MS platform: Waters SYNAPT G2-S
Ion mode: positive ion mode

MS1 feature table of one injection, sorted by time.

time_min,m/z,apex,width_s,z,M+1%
0.39,145.050,4.9e3,8,-,-
0.39,319.100,4.6e3,5,-,-
0.39,144.066,4.5e3,6,-,-
0.39,170.081,3.6e3,11,-,-
0.41,253.129,3.4e4,4,-,-
0.41,293.121,1.5e4,3,-,-
0.41,315.166,1.4e4,4,-,-
0.41,261.094,1.4e4,4,-,-
0.41,243.145,9.9e3,4,-,-
0.41,184.108,9.0e3,4,-,-
0.41,214.118,8.0e3,5,-,-
0.41,122.060,7.4e3,4,-,-
0.41,168.113,7.1e3,4,-,-
0.41,70.065,7.0e3,10,-,-
0.41,237.134,5.5e3,8,-,-
0.41,116.071,5.0e3,13,-,-
0.41,156.113,4.1e3,5,-,-
0.41,196.097,4.1e3,7,-,-
0.41,168.077,4.0e3,8,-,-
0.41,239.150,4.0e3,10,-,-
0.43,297.144,2.5e4,6,1,19
0.43,112.051,1.3e4,8,-,-
0.43,282.133,9.0e3,6,-,-
0.43,158.081,8.9e3,6,-,-
0.43,240.109,8.8e3,4,-,-
0.43,140.034,8.8e3,3,-,-
0.43,136.062,8.6e3,5,-,-
0.43,163.123,7.7e3,4,-,-
0.43,194.117,7.5e3,4,-,-
0.43,348.070,7.2e3,10,-,-
0.43,155.001,5.6e3,5,-,-
0.43,223.144,4.4e3,5,-,-
0.43,266.150,4.0e3,7,-,-
0.43,104.071,4.0e3,10,-,-
0.44,238.093,6.8e4,4,1,14
0.44,245.160,4.1e4,5,1,15
0.44,260.075,2.6e4,4,-,-
0.44,220.083,1.9e4,4,-,-
0.44,262.017,1.7e4,4,-,-
0.44,259.165,1.2e4,4,-,-
0.44,194.067,1.1e4,4,-,-
0.44,276.048,1.0e4,4,-,-
0.44,343.062,9.0e3,6,-,-
0.44,125.071,8.7e3,6,-,-
0.44,310.175,8.2e3,6,-,-
0.44,247.048,7.1e3,3,-,-
0.44,213.123,6.7e3,14,-,-
0.44,287.074,6.5e3,5,-,-
0.44,347.094,6.3e3,7,-,-
0.44,142.018,6.2e3,6,-,-
0.44,282.004,6.2e3,5,-,-
0.44,341.145,4.3e3,5,-,-
0.44,198.087,4.2e3,11,-,-
0.44,176.974,4.1e3,34,-,-
0.44,192.087,4.0e3,4,-,-
0.44,283.998,3.8e3,5,-,-
0.44,136.076,3.5e3,17,-,-
0.46,170.093,2.1e4,3,-,-
0.46,297.058,1.8e4,4,1,20
0.46,169.017,1.8e4,5,-,-
0.46,283.139,1.3e4,5,-,-
0.46,187.027,1.3e4,5,-,-
0.46,122.071,1.1e4,4,-,-
0.46,151.007,1.0e4,3,-,-
0.46,173.039,5.0e3,6,-,-
0.46,501.229,5.0e3,4,-,-
0.46,293.053,4.7e3,4,-,-
0.46,100.076,4.1e3,18,-,-
0.46,205.038,4.0e3,5,-,-
0.46,267.095,3.9e3,4,-,-
0.46,188.005,3.5e3,10,-,-
0.48,226.155,4.6e4,4,-,-
0.48,146.060,1.4e4,5,-,-
0.48,214.039,7.2e3,6,-,-
0.48,140.082,5.9e3,8,-,-
0.48,96.045,5.4e3,7,-,-
0.48,322.186,5.0e3,10,-,-
0.48,181.133,4.2e3,3,-,-
0.48,221.128,3.9e3,6,-,-
0.48,229.070,3.5e3,6,-,-
0.48,232.049,3.4e3,5,-,-
0.49,154.017,1.9e4,4,-,-
0.49,182.013,1.9e4,4,-,-
0.49,200.023,1.5e4,4,-,-
0.49,276.143,1.4e4,7,-,-
0.49,172.028,1.2e4,4,-,-
0.49,218.138,7.7e3,3,-,-
0.49,176.050,6.4e3,3,-,-
0.49,270.094,5.4e3,6,-,-
0.49,357.176,3.7e3,11,-,-
0.49,198.124,3.7e3,7,-,-
0.49,237.085,3.7e3,5,-,-
0.51,254.111,2.1e4,3,-,-
0.51,182.067,2.0e4,3,-,-
0.51,313.150,1.3e4,4,-,-
0.51,142.086,1.3e4,4,-,-
0.51,265.154,1.0e4,4,-,-
0.51,226.086,8.0e3,4,-,-
0.51,270.077,7.0e3,3,-,-
0.51,182.996,5.3e3,5,-,-
0.51,127.087,5.2e3,4,-,-
0.51,201.007,4.8e3,10,-,-
0.51,274.097,4.7e3,6,-,-
0.51,228.066,4.3e3,5,-,-
0.51,389.239,4.0e3,6,-,-
0.51,183.080,3.8e3,4,-,-
0.53,151.062,7.3e4,3,-,-
0.53,292.201,2.2e4,4,-,-
0.53,191.013,1.4e4,3,-,-
0.53,135.056,1.3e4,3,-,-
0.53,108.045,1.3e4,3,-,-
0.53,209.023,1.2e4,3,-,-
0.53,166.018,1.2e4,4,-,-
0.53,176.997,6.2e3,5,-,-
0.53,147.044,5.7e3,3,-,-
0.53,280.165,5.4e3,5,-,-
0.53,195.007,4.9e3,8,-,-
0.53,209.094,4.1e3,5,-,-
0.53,198.074,3.9e3,14,-,-
0.55,237.018,5.2e4,4,-,-
0.55,317.161,2.7e4,3,-,-
0.55,255.028,2.0e4,4,-,-
0.55,397.218,1.7e4,4,-,-
0.55,110.060,1.0e4,4,-,-
0.55,542.256,9.9e3,5,-,-
0.55,410.166,8.4e3,8,1,28
0.55,126.055,7.9e3,4,-,-
0.55,213.045,7.5e3,4,-,-
0.55,150.055,6.8e3,4,-,-
0.55,210.075,6.3e3,4,-,-
0.55,303.111,6.0e3,9,-,-
0.55,227.034,5.8e3,5,-,-
0.55,158.964,5.7e3,20,-,-
0.56,114.066,5.6e4,4,-,-
0.56,262.164,4.6e4,5,-,-
0.56,136.931,2.4e4,53,-,-
0.56,203.081,2.3e4,3,-,-
0.56,130.065,1.7e4,3,-,-
0.56,284.171,1.5e4,4,-,-
0.56,175.087,1.1e4,3,-,-
0.56,132.045,7.1e3,5,-,-
0.56,338.086,5.7e3,8,-,-
0.56,150.970,5.1e3,6,-,-
0.56,134.060,4.0e3,5,-,-
0.56,220.883,3.7e3,29,-,-
0.58,148.039,5.0e4,3,-,-
0.58,160.076,2.6e4,3,-,-
0.58,140.071,1.8e4,4,-,-
0.58,184.060,1.2e4,3,-,-
0.58,162.055,1.1e4,4,-,-
0.58,289.089,4.6e3,12,-,-
0.58,198.043,4.2e3,8,-,-
0.58,182.081,3.9e3,11,-,-
0.58,240.018,3.7e3,17,-,-
0.58,213.070,3.6e3,4,-,-
0.60,254.150,5.2e4,4,1,12
0.60,257.113,3.2e4,4,-,-
0.60,301.139,2.7e4,4,-,-
0.60,283.128,1.5e4,4,-,-
0.60,277.052,1.0e4,6,-,-
0.60,323.121,6.1e3,4,-,-
0.60,240.085,4.9e3,4,-,-
0.60,142.018,4.8e3,5,-,-
0.60,124.007,3.6e3,4,-,-
0.60,160.028,3.5e3,15,-,-
0.61,155.082,3.5e4,4,-,-
0.61,293.074,3.4e4,3,-,-
0.61,164.082,2.9e4,3,-,-
0.61,139.050,1.5e4,4,-,-
0.61,337.080,1.5e4,3,-,-
0.61,239.034,1.5e4,4,-,-
0.61,144.048,1.3e4,3,-,-
0.61,217.191,1.1e4,4,-,-
0.61,180.102,1.1e4,5,-,-
0.61,182.067,9.8e3,3,-,-
0.61,140.034,9.1e3,6,-,-
0.61,152.057,8.8e3,9,-,-
0.61,485.234,7.5e3,4,-,-
0.61,122.071,7.3e3,6,-,-
0.61,348.176,6.7e3,4,-,-
0.61,198.062,4.8e3,4,-,-
0.63,174.103,8.9e3,6,-,-
0.63,137.107,7.5e3,4,-,-
0.63,295.139,5.5e3,3,-,-
0.63,235.092,4.9e3,4,-,-
0.63,251.033,4.6e3,8,-,-
0.63,155.001,4.4e3,8,-,-
0.63,183.113,3.8e3,8,-,-
0.63,527.245,3.6e3,5,-,-
0.65,434.188,3.7e4,4,-,-
0.65,239.100,1.0e4,9,1,15
0.65,195.113,1.0e4,5,-,-
0.65,132.081,7.4e3,5,-,-
0.65,157.017,5.4e3,7,-,-
0.65,178.086,5.3e3,6,-,-
0.65,229.085,4.5e3,8,-,-
0.65,543.240,4.4e3,11,-,-
0.65,175.027,4.3e3,6,-,-
0.67,283.140,3.3e4,5,-,-
0.67,174.149,2.8e4,5,-,-
